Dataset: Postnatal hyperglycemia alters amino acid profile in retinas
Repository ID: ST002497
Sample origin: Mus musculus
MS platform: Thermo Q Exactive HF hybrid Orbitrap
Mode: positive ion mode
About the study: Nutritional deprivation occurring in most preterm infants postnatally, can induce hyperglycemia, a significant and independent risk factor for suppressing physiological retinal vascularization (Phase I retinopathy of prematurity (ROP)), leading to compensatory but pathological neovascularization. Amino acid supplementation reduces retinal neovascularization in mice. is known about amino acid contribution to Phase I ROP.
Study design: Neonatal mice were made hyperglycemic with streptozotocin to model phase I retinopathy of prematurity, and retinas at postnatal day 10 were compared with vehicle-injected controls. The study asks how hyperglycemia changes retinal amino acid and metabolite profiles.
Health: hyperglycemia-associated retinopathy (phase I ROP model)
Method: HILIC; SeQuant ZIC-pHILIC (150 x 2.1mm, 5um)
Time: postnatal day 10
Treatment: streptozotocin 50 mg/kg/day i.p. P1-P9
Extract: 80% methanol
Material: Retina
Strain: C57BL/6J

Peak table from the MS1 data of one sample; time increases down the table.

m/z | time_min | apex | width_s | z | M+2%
86.061 | 0.16 | 3.8e5 | 13 | - | -
84.064 | 0.16 | 2.7e5 | 13 | - | -
76.040 | 0.16 | 1.5e5 | 21 | - | -
100.076 | 0.16 | 1.1e5 | 54 | - | -
151.096 | 0.16 | 1.1e5 | 8 | - | -
218.154 | 0.16 | 7.3e4 | 24 | 1 | -
103.076 | 0.16 | 7.0e4 | 6 | - | -
130.159 | 0.16 | 7.0e4 | 10 | - | -
168.123 | 0.16 | 6.1e4 | 8 | - | -
97.040 | 0.16 | 4.8e4 | 17 | - | -
110.060 | 0.16 | 4.7e4 | 8 | - | -
117.103 | 0.16 | 4.2e4 | 15 | - | -
129.066 | 0.16 | 3.8e4 | 55 | - | -
180.044 | 0.16 | 3.8e4 | 23 | - | -
74.108 | 0.16 | 3.7e4 | 10 | - | -
233.915 | 0.19 | 8.0e4 | 23 | - | -
111.056 | 0.19 | 7.9e4 | 147 | - | -
83.074 | 0.19 | 6.4e4 | 9 | - | -
167.107 | 0.22 | 5.8e4 | 17 | - | -
238.165 | 0.22 | 4.1e4 | 15 | - | -
202.144 | 0.25 | 9.2e4 | 16 | 1 | -
235.913 | 0.25 | 7.2e4 | 24 | - | -
228.232 | 0.25 | 6.6e4 | 130 | 1 | -
84.045 | 0.25 | 4.3e4 | 74 | - | -
185.117 | 0.25 | 4.2e4 | 21 | - | -
536.166 | 0.27 | 6.1e4 | 40 | 1 | 28
303.216 | 0.27 | 4.8e4 | 138 | - | -
102.092 | 0.29 | 7.3e4 | 30 | - | -
114.092 | 0.34 | 4.4e5 | 32 | - | -
320.243 | 0.36 | 8.3e4 | 149 | - | -
144.928 | 0.45 | 8.7e4 | 127 | - | -
104.107 | 0.48 | 5.5e4 | 32 | - | -
180.159 | 0.59 | 5.0e4 | 141 | - | -
127.073 | 0.73 | 1.5e5 | 136 | - | -
236.113 | 0.75 | 3.8e4 | 124 | - | -
296.051 | 1.13 | 3.7e4 | 127 | - | -
106.972 | 1.15 | 4.8e4 | 127 | - | -
191.164 | 1.20 | 4.7e4 | 135 | - | -
168.946 | 1.38 | 1.7e5 | 126 | - | -
234.918 | 1.42 | 9.0e4 | 127 | - | -
98.072 | 1.64 | 1.1e5 | 106 | - | -
166.097 | 1.66 | 5.5e4 | 151 | - | -
145.986 | 1.68 | 6.4e4 | 138 | - | -
139.018 | 1.70 | 7.6e4 | 130 | - | -
256.059 | 1.91 | 7.1e4 | 127 | - | -
241.154 | 1.93 | 4.6e4 | 133 | - | -
130.967 | 2.04 | 4.2e4 | 127 | - | -
102.128 | 2.15 | 5.0e5 | 152 | 1 | -
101.071 | 2.20 | 5.1e4 | 109 | - | -
193.095 | 2.24 | 1.3e5 | 114 | 1 | -
250.051 | 2.24 | 1.0e5 | 7 | - | -
261.121 | 2.24 | 5.5e4 | 123 | - | -
172.116 | 2.29 | 4.8e4 | 141 | - | -
240.142 | 2.29 | 4.6e4 | 131 | - | -
212.149 | 2.29 | 3.9e4 | 11 | - | -
194.084 | 2.33 | 9.1e4 | 21 | - | -
256.165 | 2.33 | 5.6e4 | 124 | - | -
212.039 | 2.33 | 4.4e4 | 10 | - | -
627.535 | 2.35 | 3.9e5 | 11 | 1 | 10
766.560 | 2.35 | 1.3e5 | 9 | 1 | -
812.544 | 2.35 | 1.3e5 | 13 | 1 | -
884.544 | 2.35 | 1.3e5 | 13 | - | -
887.565 | 2.35 | 9.0e4 | 13 | 1 | -
577.519 | 2.35 | 8.4e4 | 11 | - | -
400.244 | 2.35 | 7.6e4 | 132 | - | -
612.556 | 2.35 | 7.5e4 | 8 | 1 | -
313.176 | 2.35 | 3.8e4 | 129 | - | -
662.572 | 2.38 | 3.8e5 | 12 | 1 | -
880.513 | 2.38 | 2.9e5 | 13 | 1 | 27
658.541 | 2.38 | 2.2e5 | 13 | 1 | -
876.560 | 2.38 | 1.4e5 | 15 | 1 | -
902.575 | 2.38 | 1.3e5 | 12 | 1 | -
634.541 | 2.38 | 1.2e5 | 12 | - | -
363.237 | 2.38 | 9.0e4 | 17 | - | -
686.572 | 2.38 | 9.0e4 | 12 | - | -
364.269 | 2.38 | 8.8e4 | 183 | 1 | -
908.544 | 2.38 | 8.4e4 | 11 | 1 | -
648.629 | 2.38 | 7.9e4 | 12 | 1 | -
660.558 | 2.38 | 7.6e4 | 10 | 1 | -
625.520 | 2.38 | 7.4e4 | 12 | 1 | -
599.504 | 2.38 | 7.2e4 | 11 | 1 | -
594.582 | 2.38 | 6.7e4 | 10 | - | -
790.559 | 2.38 | 6.0e4 | 11 | 1 | -
334.478 | 2.38 | 5.9e4 | 17 | - | -
483.647 | 2.38 | 5.9e4 | 13 | - | -
520.509 | 2.38 | 5.1e4 | 8 | - | -
630.509 | 2.38 | 4.7e4 | 10 | - | -
548.540 | 2.38 | 4.4e4 | 8 | - | -
911.563 | 2.38 | 4.3e4 | 8 | 1 | -
646.613 | 2.38 | 3.9e4 | 10 | - | -
762.528 | 2.38 | 3.8e4 | 8 | - | -
776.560 | 2.41 | 2.5e5 | 19 | 1 | -
836.522 | 2.41 | 2.2e5 | 19 | 1 | -
638.337 | 2.41 | 2.0e5 | 14 | 1 | -
564.535 | 2.41 | 1.5e5 | 13 | 1 | -
752.560 | 2.41 | 1.3e5 | 17 | 1 | -
362.986 | 2.41 | 1.2e5 | 12 | - | -
663.454 | 2.41 | 1.1e5 | 12 | - | -
389.253 | 2.41 | 1.1e5 | 17 | 3 | -
351.243 | 2.41 | 9.6e4 | 19 | - | -
820.585 | 2.41 | 6.8e4 | 12 | - | -
510.488 | 2.41 | 5.2e4 | 6 | - | -
610.541 | 2.41 | 5.0e4 | 10 | - | -
536.504 | 2.41 | 4.4e4 | 10 | - | -
383.217 | 2.41 | 3.8e4 | 16 | - | -
924.269 | 2.41 | 3.7e4 | 8 | - | -
654.332 | 2.44 | 4.7e5 | 13 | 1 | 10
774.544 | 2.44 | 3.5e5 | 19 | 1 | -
724.528 | 2.44 | 2.4e5 | 20 | 1 | -
750.544 | 2.44 | 2.2e5 | 20 | 1 | -
680.480 | 2.44 | 2.1e5 | 14 | 1 | -
702.214 | 2.44 | 2.1e5 | 13 | 1 | 38
718.539 | 2.44 | 1.6e5 | 24 | 1 | -
838.633 | 2.44 | 1.6e5 | 19 | 1 | -
862.633 | 2.44 | 1.2e5 | 17 | 1 | -
814.633 | 2.44 | 1.1e5 | 21 | 1 | -
776.233 | 2.44 | 1.1e5 | 11 | - | -
294.861 | 2.44 | 9.4e4 | 9 | - | -
792.590 | 2.44 | 7.8e4 | 19 | 1 | -
774.601 | 2.44 | 7.5e4 | 16 | - | -
290.189 | 2.44 | 7.4e4 | 16 | - | -
778.231 | 2.44 | 6.4e4 | 9 | 3 | -
716.523 | 2.44 | 5.7e4 | 18 | - | -
362.298 | 2.44 | 5.1e4 | 11 | - | -
812.522 | 2.44 | 4.5e4 | 12 | - | -
797.589 | 2.44 | 4.2e4 | 8 | - | -
840.553 | 2.44 | 3.8e4 | 8 | - | -
854.569 | 2.47 | 4.3e5 | 18 | 1 | 27
554.176 | 2.47 | 3.9e5 | 15 | 1 | 24
790.539 | 2.47 | 3.5e5 | 20 | 1 | -
433.331 | 2.47 | 3.4e5 | 15 | 1 | -
754.538 | 2.47 | 3.0e5 | 26 | 1 | -
628.195 | 2.47 | 2.7e5 | 13 | 1 | -
746.570 | 2.47 | 2.1e5 | 22 | 1 | -
718.575 | 2.47 | 1.7e5 | 21 | 1 | -
740.523 | 2.47 | 1.4e5 | 19 | - | -
371.443 | 2.47 | 1.4e5 | 15 | - | -
388.479 | 2.47 | 1.4e5 | 15 | - | -
794.606 | 2.47 | 1.2e5 | 18 | 1 | -
489.227 | 2.47 | 1.1e5 | 15 | - | -
416.373 | 2.47 | 1.1e5 | 16 | - | -
720.591 | 2.47 | 1.0e5 | 19 | - | -
760.963 | 2.47 | 9.9e4 | 14 | - | -
744.591 | 2.47 | 9.2e4 | 16 | - | -
858.601 | 2.47 | 8.9e4 | 14 | 1 | -
813.684 | 2.47 | 8.9e4 | 42 | - | -
745.557 | 2.47 | 8.4e4 | 12 | - | -
766.575 | 2.47 | 7.6e4 | 13 | - | -
864.648 | 2.47 | 7.1e4 | 9 | - | -
850.251 | 2.47 | 7.0e4 | 9 | - | -
442.289 | 2.47 | 5.8e4 | 8 | - | -
882.600 | 2.47 | 4.4e4 | 10 | - | -
520.369 | 2.47 | 4.4e4 | 9 | - | -
621.311 | 2.47 | 4.1e4 | 9 | - | -
81.045 | 2.47 | 4.1e4 | 142 | - | -
440.316 | 2.50 | 1.9e5 | 15 | - | -
371.101 | 2.50 | 1.8e5 | 13 | - | -
391.284 | 2.50 | 1.6e5 | 16 | - | -
463.130 | 2.50 | 1.4e5 | 15 | - | -
387.279 | 2.50 | 9.7e4 | 16 | - | -
350.206 | 2.50 | 8.4e4 | 13 | - | -
344.262 | 2.50 | 8.1e4 | 15 | - | -
678.480 | 2.50 | 8.1e4 | 11 | - | -
692.523 | 2.50 | 6.7e4 | 16 | - | -
370.277 | 2.50 | 6.1e4 | 11 | - | -
263.684 | 2.50 | 5.5e4 | 11 | - | -
445.120 | 2.50 | 5.4e4 | 13 | - | -
692.559 | 2.50 | 4.4e4 | 11 | - | -
226.193 | 2.50 | 3.7e4 | 9 | - | -
778.538 | 2.53 | 4.6e5 | 19 | 1 | -
804.554 | 2.53 | 4.3e5 | 21 | 1 | -
746.606 | 2.53 | 3.5e5 | 21 | 1 | -
364.357 | 2.53 | 3.3e5 | 16 | 1 | -
480.157 | 2.53 | 2.8e5 | 15 | 1 | 26
362.341 | 2.53 | 2.4e5 | 19 | - | -
720.554 | 2.53 | 2.3e5 | 27 | 1 | -
506.254 | 2.53 | 2.1e5 | 16 | - | -
728.523 | 2.53 | 1.9e5 | 22 | 1 | -
830.570 | 2.53 | 1.7e5 | 19 | 1 | -
453.405 | 2.53 | 1.6e5 | 16 | - | -
297.082 | 2.53 | 1.5e5 | 19 | - | -
371.185 | 2.53 | 1.5e5 | 11 | - | -
388.202 | 2.53 | 1.4e5 | 11 | - | -
425.373 | 2.53 | 1.3e5 | 18 | - | -
430.243 | 2.53 | 1.1e5 | 13 | - | -
437.410 | 2.53 | 1.0e5 | 15 | - | -
397.379 | 2.53 | 8.1e4 | 16 | - | -
556.442 | 2.53 | 8.0e4 | 11 | - | -
241.180 | 2.53 | 8.0e4 | 39 | - | -
468.390 | 2.53 | 7.5e4 | 12 | - | -
420.332 | 2.53 | 7.4e4 | 11 | - | -
796.585 | 2.53 | 7.3e4 | 17 | - | -
409.379 | 2.53 | 6.1e4 | 11 | - | -
828.552 | 2.53 | 6.0e4 | 17 | - | -
403.233 | 2.53 | 5.9e4 | 8 | - | -
101.060 | 2.56 | 4.3e5 | 21 | - | -
550.233 | 2.56 | 2.9e5 | 17 | 1 | -
452.321 | 2.56 | 2.5e5 | 16 | 1 | -
389.111 | 2.56 | 2.5e5 | 16 | 1 | -
406.138 | 2.56 | 1.9e5 | 16 | - | -
